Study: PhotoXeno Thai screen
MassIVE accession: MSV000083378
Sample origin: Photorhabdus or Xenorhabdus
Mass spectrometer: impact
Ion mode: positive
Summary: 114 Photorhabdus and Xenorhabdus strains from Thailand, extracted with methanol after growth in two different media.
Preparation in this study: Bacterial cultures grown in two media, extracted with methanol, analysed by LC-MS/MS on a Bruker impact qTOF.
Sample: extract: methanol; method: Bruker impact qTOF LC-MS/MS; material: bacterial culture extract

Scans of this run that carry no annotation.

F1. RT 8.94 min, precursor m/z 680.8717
```text
99.0798 | 67
100.1112 | 62
102.0664 | 632
111.0721 | 88
115.0747 | 108
117.0903 | 309
122.0621 | 65
124.0796 | 700
131.0702 | 120
133.0853 | 999
134.0885 | 91
143.1157 | 102
144.0764 | 301
146.0932 | 285
155.0992 | 164
166.0899 | 183
168.1063 | 77
172.1339 | 70
175.0970 | 60
177.1128 | 396
182.1182 | 112
188.1034 | 118
200.1280 | 69
201.1230 | 82
221.1192 | 60
221.1385 | 116
232.1273 | 70
253.1540 | 354
271.1648 | 240
298.1757 | 60
342.2393 | 104
343.1983 | 70
370.2346 | 291
483.3172 | 110
637.5519 | 70
680.8757 | 204
```

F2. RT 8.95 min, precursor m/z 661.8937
```text
99.0796 | 62
100.1110 | 999
101.1138 | 53
102.0663 | 346
112.0863 | 73
117.0898 | 185
124.0798 | 320
128.1063 | 453
133.0850 | 624
142.0863 | 73
144.0769 | 160
146.0936 | 186
155.0981 | 143
156.1013 | 561
166.0903 | 110
168.1069 | 69
177.1121 | 273
188.1036 | 71
210.1486 | 56
213.1608 | 68
221.1379 | 81
224.1646 | 238
225.1230 | 165
227.1756 | 84
239.1860 | 66
241.1909 | 67
243.1332 | 82
269.1861 | 69
283.2018 | 84
314.2076 | 61
340.2596 | 256
342.2034 | 127
354.2754 | 262
368.2901 | 126
467.3595 | 55
481.3764 | 57
```

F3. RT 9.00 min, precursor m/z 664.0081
```text
99.0793 | 148
100.1106 | 197
102.0665 | 392
111.0717 | 45
113.0584 | 37
115.0747 | 89
117.0898 | 190
124.0800 | 436
131.0696 | 59
133.0852 | 999
134.0895 | 42
144.0764 | 151
146.0929 | 297
155.0986 | 182
156.1016 | 144
157.1222 | 120
166.0897 | 141
168.1068 | 141
177.1123 | 466
178.1154 | 37
188.1029 | 103
190.1202 | 78
199.1254 | 68
210.1164 | 90
221.1385 | 165
232.1294 | 69
243.1502 | 56
254.1426 | 47
265.1658 | 92
309.1916 | 45
340.2600 | 138
342.2014 | 51
354.2755 | 226
355.2778 | 42
368.2914 | 67
481.3743 | 42
```

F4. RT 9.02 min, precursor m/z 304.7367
```text
95.0891 | 39
98.9739 | 91
99.0781 | 40
100.0324 | 56
100.1106 | 999
101.1150 | 77
103.0556 | 42
105.0700 | 85
107.0946 | 42
108.0865 | 31
114.0911 | 81
116.9661 | 61
118.9240 | 43
119.0021 | 50
119.0838 | 156
129.0773 | 39
129.0998 | 43
133.0140 | 32
134.9576 | 50
136.0776 | 42
136.9747 | 36
137.0862 | 32
144.0434 | 39
144.9897 | 53
146.9955 | 49
154.9841 | 36
162.9454 | 33
164.1452 | 74
166.0883 | 35
167.0899 | 36
170.0099 | 42
186.0344 | 38
227.1730 | 78
263.1633 | 33
286.0485 | 35
302.2131 | 35
```

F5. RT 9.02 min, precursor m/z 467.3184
```text
100.1113 | 999
102.0660 | 277
114.0901 | 378
119.0852 | 135
120.0869 | 77
124.0807 | 219
128.1076 | 240
129.1025 | 87
133.0847 | 290
142.0859 | 653
143.0902 | 148
144.0440 | 85
146.0925 | 272
147.1110 | 74
156.1008 | 100
157.1355 | 92
158.0487 | 132
177.1110 | 93
181.9859 | 71
196.1326 | 251
197.0672 | 71
197.1390 | 80
213.1601 | 174
224.1643 | 124
227.1745 | 193
234.1830 | 76
241.1541 | 125
241.1897 | 90
258.0625 | 74
290.7264 | 90
326.2414 | 270
354.2396 | 459
354.2731 | 79
355.2354 | 69
390.2337 | 66
467.3244 | 166
```

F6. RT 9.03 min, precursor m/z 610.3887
```text
99.0791 | 100
100.1113 | 63
102.0662 | 737
103.0728 | 22
111.0721 | 35
113.0587 | 47
115.0745 | 69
117.0898 | 137
119.0850 | 70
124.0798 | 684
125.0819 | 23
129.1011 | 29
131.0690 | 57
133.0853 | 999
134.0885 | 67
144.0765 | 198
146.0930 | 296
155.0992 | 148
157.1217 | 66
166.0898 | 119
168.1071 | 109
175.0960 | 36
177.1119 | 335
188.1030 | 89
190.1191 | 47
199.0939 | 31
199.1250 | 43
210.1158 | 51
221.1387 | 66
224.1640 | 36
232.1307 | 36
265.1693 | 31
290.7240 | 27
347.2673 | 23
354.2749 | 28
610.3926 | 160
```

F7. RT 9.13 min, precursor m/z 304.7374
```text
95.0836 | 360
100.1104 | 999
105.0679 | 112
119.0177 | 99
119.0848 | 140
122.0958 | 108
124.1106 | 122
133.9489 | 112
134.9576 | 166
136.9741 | 99
140.1125 | 117
141.0200 | 126
142.0181 | 180
142.0843 | 99
147.0458 | 95
158.0605 | 103
180.0425 | 117
198.2233 | 122
199.0511 | 162
206.0716 | 95
223.9425 | 279
227.2540 | 126
228.9710 | 99
236.0839 | 166
240.0156 | 126
241.1885 | 126
243.0765 | 95
249.0485 | 158
255.1578 | 99
257.0456 | 112
259.1834 | 95
273.2626 | 95
275.2023 | 144
285.1389 | 95
291.0958 | 95
303.1012 | 216
```

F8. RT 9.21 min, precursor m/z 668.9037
```text
99.0801 | 82
100.1109 | 500
102.0664 | 600
111.0727 | 54
113.0592 | 94
115.0757 | 50
117.0903 | 271
124.0798 | 442
128.1066 | 171
131.0692 | 44
133.0857 | 999
134.0877 | 63
144.0767 | 160
146.0943 | 202
155.0983 | 103
156.1019 | 295
157.1213 | 49
166.0903 | 160
168.1064 | 155
175.1325 | 44
177.1124 | 377
188.1035 | 66
199.1252 | 61
200.1257 | 48
203.1039 | 45
221.1380 | 96
224.1641 | 123
225.1235 | 85
239.1390 | 52
243.1339 | 62
253.1553 | 68
283.2000 | 47
354.2753 | 235
355.2780 | 50
356.2184 | 80
368.2912 | 90
```

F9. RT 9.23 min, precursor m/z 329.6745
```text
95.0847 | 288
96.0777 | 163
97.0989 | 201
98.0560 | 179
104.0510 | 516
106.0700 | 141
107.0822 | 152
111.0791 | 244
120.9600 | 179
121.0274 | 999
122.0312 | 195
122.0960 | 255
123.0329 | 141
129.1014 | 168
132.1026 | 217
133.0300 | 516
134.0355 | 250
135.1156 | 168
138.0503 | 179
143.0479 | 168
150.0565 | 966
150.0767 | 315
166.0960 | 179
172.1344 | 157
179.0893 | 157
182.1528 | 141
187.0412 | 179
201.1048 | 163
206.0115 | 212
207.0876 | 152
219.1433 | 163
254.2468 | 157
272.1749 | 157
302.0821 | 147
314.2341 | 157
326.2857 | 174
```

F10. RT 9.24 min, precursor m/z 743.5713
```text
100.1109 | 902
101.1142 | 58
128.1062 | 25
133.0853 | 26
156.1015 | 36
213.1961 | 93
224.1646 | 212
225.1679 | 28
241.1912 | 152
242.1949 | 24
368.2906 | 999
369.2936 | 208
370.2970 | 24
495.3901 | 342
496.3931 | 97
622.4887 | 82
623.4918 | 36
```

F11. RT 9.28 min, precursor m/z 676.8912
```text
99.0792 | 176
100.1107 | 48
102.0664 | 376
115.0743 | 113
117.0902 | 202
124.0799 | 488
131.0698 | 70
133.0852 | 999
134.0886 | 57
144.0763 | 173
146.0932 | 340
155.0986 | 186
157.1221 | 189
166.0896 | 173
168.1068 | 138
175.0963 | 48
177.1121 | 519
188.1030 | 176
190.1199 | 84
199.1255 | 112
210.1165 | 92
221.1385 | 194
232.1294 | 79
243.1517 | 66
253.1548 | 166
254.1434 | 86
265.1642 | 81
271.1642 | 139
342.2382 | 102
368.2908 | 51
370.2338 | 270
371.2348 | 56
483.3171 | 127
577.3365 | 54
672.8771 | 87
673.3784 | 82
```

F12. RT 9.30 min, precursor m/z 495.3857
```text
100.1109 | 999
101.1149 | 191
102.0660 | 812
113.0577 | 127
121.1008 | 80
124.0798 | 929
128.1076 | 155
129.1023 | 109
130.0853 | 182
133.0857 | 808
134.0879 | 87
138.0334 | 90
142.0846 | 125
146.0926 | 252
155.0973 | 93
156.1022 | 141
158.0936 | 69
166.0891 | 119
168.1076 | 132
177.1118 | 251
188.1033 | 107
211.1447 | 84
213.1607 | 75
224.1624 | 109
225.1667 | 90
227.1757 | 98
265.1919 | 96
297.7311 | 90
298.2340 | 86
340.2685 | 70
354.2725 | 135
361.2809 | 148
363.2467 | 73
368.2805 | 72
376.2925 | 67
442.3152 | 67
```

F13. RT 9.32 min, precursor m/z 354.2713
```text
95.0832 | 73
100.1111 | 999
105.0335 | 169
112.0843 | 77
156.1018 | 122
157.1352 | 79
168.1382 | 227
170.0450 | 67
181.0427 | 67
193.1003 | 110
199.1785 | 169
204.2463 | 89
208.0445 | 124
210.1452 | 79
212.1040 | 79
213.2017 | 69
220.0875 | 89
225.0909 | 67
227.1748 | 156
234.1850 | 110
237.1451 | 77
241.1918 | 69
247.0758 | 175
258.9368 | 67
259.0774 | 89
278.0886 | 106
290.7242 | 238
291.2057 | 65
291.2431 | 65
316.8214 | 75
318.1042 | 79
337.1242 | 248
338.1242 | 75
340.2592 | 130
351.1809 | 79
352.2625 | 550
```

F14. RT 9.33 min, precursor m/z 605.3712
```text
99.0790 | 82
102.0664 | 586
115.0746 | 54
117.0900 | 266
124.0798 | 574
131.0698 | 67
133.0854 | 999
134.0890 | 55
143.1174 | 72
144.0762 | 270
146.0934 | 413
155.0985 | 227
166.0897 | 217
168.1069 | 160
172.0964 | 55
175.0954 | 48
177.1123 | 540
188.1027 | 180
190.1196 | 123
193.1113 | 71
199.1260 | 116
210.1153 | 103
221.1390 | 181
225.1230 | 250
232.1287 | 150
243.1349 | 181
254.1432 | 78
265.1662 | 96
314.2068 | 165
342.2030 | 376
343.2072 | 90
345.2144 | 45
368.2532 | 120
455.2857 | 166
481.3381 | 96
519.8324 | 56
```

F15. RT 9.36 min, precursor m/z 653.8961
```text
99.0793 | 62
101.0583 | 42
102.0663 | 501
111.0710 | 51
115.0747 | 54
117.0897 | 298
124.0793 | 662
131.0697 | 73
133.0852 | 999
134.0899 | 53
144.0764 | 190
146.0934 | 390
155.0979 | 167
166.0904 | 177
168.1068 | 223
177.1122 | 469
178.1156 | 58
188.1030 | 131
190.1191 | 96
199.1250 | 133
210.1158 | 121
212.1320 | 91
219.1225 | 41
221.1381 | 196
225.1229 | 240
243.1355 | 136
254.1433 | 64
265.1671 | 81
309.1937 | 52
314.2072 | 141
342.2028 | 383
343.2057 | 56
455.2872 | 169
456.2889 | 45
568.3580 | 68
568.8627 | 47
```

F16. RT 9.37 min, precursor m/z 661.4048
```text
95.0482 | 24
99.0790 | 52
100.1118 | 39
102.0663 | 644
111.0717 | 34
113.0591 | 41
115.0755 | 52
117.0903 | 158
124.0800 | 548
129.1015 | 41
131.0691 | 38
133.0850 | 999
134.0894 | 41
144.0760 | 170
146.0934 | 238
155.0990 | 89
156.1029 | 30
166.0895 | 120
168.1076 | 66
175.0958 | 26
177.1121 | 315
182.1189 | 24
188.1028 | 100
193.1091 | 27
199.0935 | 33
199.1265 | 44
210.1170 | 46
212.1328 | 27
221.1383 | 84
225.1231 | 49
232.1271 | 52
239.1386 | 26
253.1567 | 26
265.1672 | 33
342.2035 | 32
356.2162 | 57
```

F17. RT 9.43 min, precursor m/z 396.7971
```text
95.0587 | 56
95.0845 | 54
100.1101 | 85
101.0694 | 46
102.0534 | 35
104.0517 | 33
115.0531 | 98
123.1172 | 36
129.0647 | 41
130.0495 | 999
131.0504 | 48
133.1010 | 47
147.0752 | 206
157.0415 | 33
187.0389 | 80
191.0847 | 193
192.0906 | 39
193.1000 | 56
203.0859 | 139
204.0878 | 42
217.1927 | 49
219.0803 | 217
220.0892 | 46
221.0978 | 34
225.0475 | 35
231.0794 | 43
247.0733 | 56
248.0804 | 47
250.0582 | 31
259.1094 | 39
265.0853 | 81
277.0529 | 35
293.0828 | 34
296.2929 | 36
393.2988 | 195
394.2971 | 112
```

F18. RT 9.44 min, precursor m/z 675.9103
```text
102.0665 | 37
105.0324 | 54
115.0535 | 114
124.0796 | 39
129.1015 | 50
133.0856 | 51
143.0488 | 57
159.0443 | 51
177.1120 | 28
182.1170 | 28
187.0388 | 356
188.0419 | 38
191.0854 | 122
193.1010 | 72
203.0854 | 304
204.0893 | 56
205.1008 | 74
219.0804 | 609
220.0840 | 101
221.0959 | 64
231.0804 | 341
232.0837 | 57
237.0909 | 34
239.1386 | 39
247.0753 | 128
248.0787 | 27
259.1117 | 94
265.0860 | 999
266.0893 | 170
275.0706 | 32
293.0808 | 534
293.1151 | 36
294.0844 | 106
339.1229 | 358
340.1259 | 61
356.2177 | 43
```

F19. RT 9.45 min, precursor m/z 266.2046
```text
95.0863 | 31
103.0528 | 75
105.0322 | 50
109.0990 | 31
115.0533 | 713
116.0565 | 55
131.0490 | 60
143.0480 | 43
159.0440 | 77
165.0702 | 94
166.0723 | 23
178.0770 | 82
187.0406 | 25
189.0699 | 86
190.0767 | 96
191.0855 | 999
192.0892 | 172
193.0976 | 42
194.0726 | 27
202.0784 | 72
203.0855 | 92
219.0806 | 123
220.0877 | 36
252.2687 | 62
```

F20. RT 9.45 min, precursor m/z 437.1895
```text
96.0059 | 39
97.1048 | 43
98.0214 | 76
100.0750 | 48
100.1107 | 118
101.0023 | 181
102.0658 | 60
124.0378 | 78
139.0243 | 118
166.0870 | 46
168.0265 | 140
187.0372 | 63
188.0349 | 220
219.0805 | 74
224.0900 | 54
259.0708 | 59
278.1357 | 61
288.0754 | 281
290.2114 | 62
292.1503 | 45
293.2097 | 71
297.2436 | 47
303.1207 | 57
317.1158 | 75
318.1139 | 40
349.2196 | 158
354.2716 | 42
361.1046 | 999
362.1080 | 262
363.1119 | 39
376.2461 | 728
377.2471 | 241
379.1123 | 49
423.2345 | 52
425.2186 | 57
437.1944 | 997
```

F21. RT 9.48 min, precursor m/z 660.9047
```text
99.0791 | 185
102.0663 | 386
115.0747 | 102
117.0903 | 183
124.0799 | 473
129.1013 | 263
131.0693 | 71
133.0852 | 999
144.0761 | 167
146.0933 | 335
155.0987 | 164
157.1224 | 168
166.0894 | 135
168.1071 | 110
172.1328 | 107
177.1121 | 474
182.1173 | 73
188.1032 | 115
190.1201 | 69
199.1253 | 90
200.1285 | 200
221.1389 | 144
239.1385 | 182
243.1513 | 66
257.1496 | 122
328.2230 | 335
329.1820 | 114
329.2266 | 75
356.2177 | 852
357.2208 | 185
442.2652 | 66
469.3016 | 504
470.3052 | 153
561.3503 | 207
561.8522 | 125
660.9100 | 76
```

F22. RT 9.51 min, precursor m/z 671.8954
```text
99.0791 | 189
102.0665 | 426
115.0750 | 56
117.0902 | 231
124.0798 | 532
131.0699 | 75
133.0852 | 999
134.0886 | 42
144.0760 | 148
146.0930 | 278
155.0983 | 197
157.1222 | 140
166.0899 | 130
168.1069 | 154
175.0960 | 63
175.1339 | 42
177.1122 | 479
188.1032 | 93
190.1199 | 78
199.1252 | 122
200.1273 | 52
210.1168 | 72
212.1324 | 57
220.0882 | 107
221.1373 | 201
232.1290 | 77
243.1516 | 70
253.1546 | 43
254.1418 | 61
263.1075 | 53
265.1628 | 86
309.1904 | 40
356.2186 | 66
370.2335 | 89
469.3018 | 54
671.8978 | 121
```

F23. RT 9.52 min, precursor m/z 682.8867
```text
99.0792 | 165
102.0662 | 434
115.0744 | 85
117.0899 | 209
124.0799 | 549
133.0853 | 999
143.1170 | 72
144.0768 | 138
146.0930 | 376
155.0985 | 164
157.1224 | 184
166.0902 | 136
168.1070 | 130
177.1120 | 519
188.1026 | 101
190.1192 | 97
199.1253 | 124
221.1380 | 187
243.1513 | 92
253.1539 | 182
265.1643 | 71
267.1703 | 158
271.1660 | 151
285.1817 | 87
342.2388 | 90
356.2540 | 83
370.2338 | 265
371.2341 | 74
384.2484 | 296
483.3174 | 110
497.3340 | 142
679.5934 | 84
679.8829 | 216
680.3864 | 141
680.8874 | 70
682.8920 | 188
```

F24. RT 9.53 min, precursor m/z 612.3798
```text
99.0796 | 201
102.0664 | 551
115.0752 | 93
117.0903 | 341
124.0797 | 670
129.1014 | 310
133.0855 | 999
144.0760 | 144
146.0932 | 307
155.0990 | 291
157.1215 | 126
166.0907 | 213
168.1069 | 219
172.1336 | 164
177.1119 | 579
182.1177 | 103
188.1037 | 94
189.0546 | 190
199.1245 | 128
200.1284 | 314
221.1387 | 192
232.1296 | 265
239.1387 | 292
257.1500 | 132
263.1072 | 95
280.1100 | 166
328.2231 | 377
345.2143 | 99
356.2180 | 999
357.2211 | 220
381.0425 | 247
399.0548 | 98
469.3023 | 439
470.3019 | 129
512.8243 | 211
513.3248 | 99
```

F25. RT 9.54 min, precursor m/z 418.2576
```text
100.1109 | 999
101.1145 | 49
107.0848 | 54
119.0846 | 490
120.0882 | 59
128.1062 | 67
135.0794 | 54
149.0251 | 53
156.1022 | 30
157.1372 | 49
166.0535 | 143
185.1641 | 29
199.1812 | 21
210.1488 | 29
213.1608 | 25
224.1641 | 70
234.1835 | 120
241.1943 | 34
249.1960 | 56
297.7332 | 39
298.2360 | 20
336.2528 | 89
337.2567 | 23
340.2599 | 86
354.2687 | 72
```

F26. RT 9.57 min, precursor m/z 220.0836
```text
115.0534 | 24
165.0699 | 103
189.0698 | 145
190.0771 | 121
191.0854 | 999
192.0917 | 323
193.0962 | 49
220.0875 | 21
```

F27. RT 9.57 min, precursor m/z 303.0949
```text
100.1103 | 44
105.0327 | 115
123.1166 | 46
125.0925 | 43
136.0778 | 31
139.0284 | 32
142.0423 | 36
160.0230 | 35
166.0703 | 42
187.8824 | 33
191.0821 | 80
192.0906 | 307
193.0955 | 517
194.0991 | 54
200.0641 | 43
201.0200 | 58
203.0834 | 97
204.0892 | 236
205.0727 | 31
205.0985 | 138
206.1030 | 113
213.0392 | 39
216.0840 | 37
220.0871 | 267
220.1122 | 33
221.0914 | 999
221.1368 | 35
222.0945 | 144
233.0926 | 37
235.1098 | 60
236.1145 | 74
237.1173 | 35
240.0142 | 36
241.0442 | 38
243.0775 | 117
303.0987 | 105
```

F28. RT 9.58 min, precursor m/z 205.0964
```text
114.0456 | 56
115.0533 | 74
126.0460 | 46
127.0537 | 349
128.0609 | 242
129.0437 | 20
129.0670 | 36
142.0409 | 77
145.0643 | 58
155.0600 | 498
156.0634 | 39
165.0700 | 139
176.0619 | 37
177.0697 | 34
178.0780 | 217
179.0835 | 52
189.0701 | 361
190.0772 | 493
191.0816 | 84
200.0619 | 20
201.0698 | 57
202.0777 | 938
203.0851 | 999
205.1002 | 632
```

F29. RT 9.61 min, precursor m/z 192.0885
```text
115.0532 | 77
152.0615 | 54
165.0699 | 528
166.0742 | 52
176.0619 | 36
178.0768 | 22
188.0611 | 32
189.0696 | 848
190.0768 | 513
192.0916 | 999
```

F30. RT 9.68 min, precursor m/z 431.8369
```text
100.1110 | 999
101.1144 | 62
128.1058 | 71
156.1020 | 28
171.1535 | 62
213.1971 | 40
220.0889 | 42
224.1652 | 97
235.1804 | 46
241.1912 | 41
248.1986 | 90
311.7492 | 27
368.2907 | 101
369.2943 | 21
```

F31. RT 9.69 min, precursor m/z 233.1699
```text
97.9670 | 78
103.0537 | 73
105.0340 | 94
106.0613 | 67
113.9624 | 192
114.0471 | 83
115.0537 | 419
116.9733 | 60
118.0416 | 78
118.9989 | 62
123.0060 | 83
126.9664 | 199
127.0539 | 78
128.9609 | 118
131.9763 | 54
139.9889 | 105
142.0405 | 127
155.0609 | 78
165.0689 | 68
168.1361 | 64
184.0745 | 60
189.0542 | 195
190.0774 | 140
191.0849 | 788
192.0918 | 556
193.0965 | 103
201.0679 | 54
202.0782 | 999
203.0844 | 610
204.0913 | 410
205.0978 | 129
219.0790 | 148
220.0883 | 399
221.0928 | 152
231.0815 | 214
231.1208 | 54
```

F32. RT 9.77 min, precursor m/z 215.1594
```text
98.0593 | 55
98.0701 | 30
99.0553 | 33
102.0181 | 30
109.0237 | 29
109.9903 | 30
114.0683 | 27
115.0534 | 109
129.0723 | 30
130.0632 | 28
133.9967 | 27
139.0115 | 30
140.0011 | 30
142.0392 | 80
143.0464 | 68
144.0196 | 39
146.0270 | 35
149.0882 | 33
151.0314 | 32
153.0667 | 39
165.0724 | 52
165.1379 | 39
166.0733 | 30
167.0559 | 29
169.0757 | 33
170.9139 | 27
186.0720 | 27
189.0706 | 180
190.0771 | 41
191.0853 | 999
192.0929 | 281
202.0775 | 39
203.0815 | 31
206.0466 | 31
211.1393 | 31
212.1450 | 36
```

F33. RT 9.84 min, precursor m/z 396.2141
```text
95.0842 | 91
98.0220 | 43
114.0899 | 92
123.1161 | 42
129.1006 | 101
132.0775 | 42
134.9584 | 75
140.0663 | 66
142.0830 | 50
146.0307 | 52
149.0228 | 64
149.0894 | 36
150.0262 | 57
151.0852 | 36
159.1144 | 42
161.1067 | 45
165.1506 | 52
167.1426 | 41
172.0400 | 82
183.1508 | 39
203.1182 | 38
214.0508 | 39
220.0879 | 130
227.1758 | 49
238.0799 | 38
265.1771 | 119
274.1593 | 41
282.1169 | 39
303.0988 | 50
311.1903 | 43
321.1981 | 41
334.1930 | 64
350.0072 | 39
378.2057 | 42
382.7155 | 39
396.2175 | 999
```

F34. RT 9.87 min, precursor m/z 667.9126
```text
99.0793 | 74
102.0665 | 420
111.0710 | 33
113.0594 | 34
115.0739 | 67
117.0902 | 205
124.0800 | 508
131.0698 | 82
133.0853 | 999
134.0889 | 57
144.0765 | 143
146.0927 | 339
155.0987 | 210
166.0903 | 114
168.1071 | 169
175.0962 | 52
175.1329 | 36
177.1123 | 426
178.1152 | 35
188.1036 | 109
190.1199 | 94
199.1255 | 120
210.1170 | 59
212.1333 | 60
221.1382 | 184
232.1296 | 47
243.1516 | 52
254.1417 | 39
258.2414 | 43
265.1462 | 33
265.1648 | 76
276.1531 | 31
356.2175 | 87
370.2329 | 37
469.2997 | 59
537.3794 | 35
```

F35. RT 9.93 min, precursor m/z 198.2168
```text
98.0455 | 196
98.0593 | 999
100.0746 | 131
103.0546 | 131
106.9903 | 226
113.9623 | 172
115.0513 | 297
116.9540 | 196
118.0855 | 131
124.1110 | 470
126.1248 | 178
128.0617 | 143
130.0241 | 202
131.9753 | 125
132.1064 | 232
133.9732 | 137
136.0445 | 161
141.0695 | 190
141.9342 | 166
142.0401 | 161
143.0408 | 202
149.1028 | 244
150.0867 | 172
154.0741 | 387
156.0625 | 214
158.0462 | 149
158.1039 | 143
168.9632 | 125
169.1341 | 440
172.1002 | 184
174.8998 | 125
178.1052 | 125
180.1033 | 220
191.0813 | 285
192.0927 | 452
195.1120 | 155
```

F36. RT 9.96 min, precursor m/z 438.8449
```text
100.1109 | 999
101.1142 | 79
128.1062 | 60
156.1012 | 33
171.1530 | 62
213.1962 | 30
224.1646 | 99
241.1906 | 38
248.1992 | 82
249.1968 | 45
311.7492 | 44
312.2502 | 22
368.2906 | 104
369.2944 | 25
```

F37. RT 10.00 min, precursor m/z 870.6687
```text
100.1109 | 595
101.1141 | 36
133.0846 | 25
156.1013 | 38
213.1960 | 56
224.1644 | 191
225.1680 | 24
241.1911 | 109
242.1945 | 20
368.2904 | 999
369.2933 | 218
370.2964 | 27
495.3899 | 362
496.3931 | 109
622.4884 | 106
623.4924 | 39
749.5869 | 29
```

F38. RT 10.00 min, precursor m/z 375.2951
```text
95.0845 | 108
97.1003 | 24
100.1113 | 59
102.0538 | 27
104.0517 | 476
105.0537 | 24
107.0842 | 23
109.1004 | 83
123.1157 | 39
133.0310 | 229
133.1003 | 23
150.0577 | 999
151.0613 | 67
152.0536 | 46
165.1638 | 38
170.0811 | 26
183.1737 | 37
189.1633 | 56
207.1735 | 42
224.2012 | 73
262.2166 | 26
280.2262 | 41
308.2218 | 105
309.2275 | 24
326.2321 | 47
328.2299 | 37
356.2250 | 82
357.2254 | 22
```

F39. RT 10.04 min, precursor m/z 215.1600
```text
95.0838 | 59
98.0573 | 78
99.0639 | 57
105.0324 | 61
105.0684 | 180
114.0902 | 90
115.0236 | 42
116.0564 | 54
117.0544 | 61
122.0280 | 52
129.1531 | 54
131.0129 | 47
136.0764 | 52
138.1191 | 45
146.0552 | 47
151.0860 | 54
154.0717 | 118
156.1572 | 52
156.9516 | 66
165.0706 | 47
167.0605 | 83
167.0778 | 45
168.9998 | 76
173.0491 | 47
173.0723 | 57
185.0680 | 71
189.0665 | 113
190.0763 | 116
191.0866 | 999
192.0920 | 262
202.0760 | 132
203.0874 | 78
204.0985 | 57
211.1386 | 97
212.1068 | 59
212.1590 | 59
```

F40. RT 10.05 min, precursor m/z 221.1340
```text
95.0513 | 40
99.0163 | 56
107.0475 | 41
112.1093 | 54
115.0538 | 72
117.0689 | 41
118.9994 | 49
122.0267 | 83
122.9416 | 41
124.9363 | 43
125.0234 | 40
129.0541 | 38
129.0697 | 61
131.0311 | 59
135.0115 | 49
138.0990 | 52
143.0848 | 63
144.0803 | 49
145.0871 | 41
147.0458 | 41
165.0701 | 185
169.0858 | 67
171.0945 | 47
176.0697 | 38
185.0641 | 58
189.0701 | 254
190.0768 | 104
191.0848 | 999
192.0915 | 272
193.0972 | 99
201.0695 | 47
202.0742 | 59
203.0836 | 88
204.0919 | 86
205.0804 | 45
207.1460 | 40
```
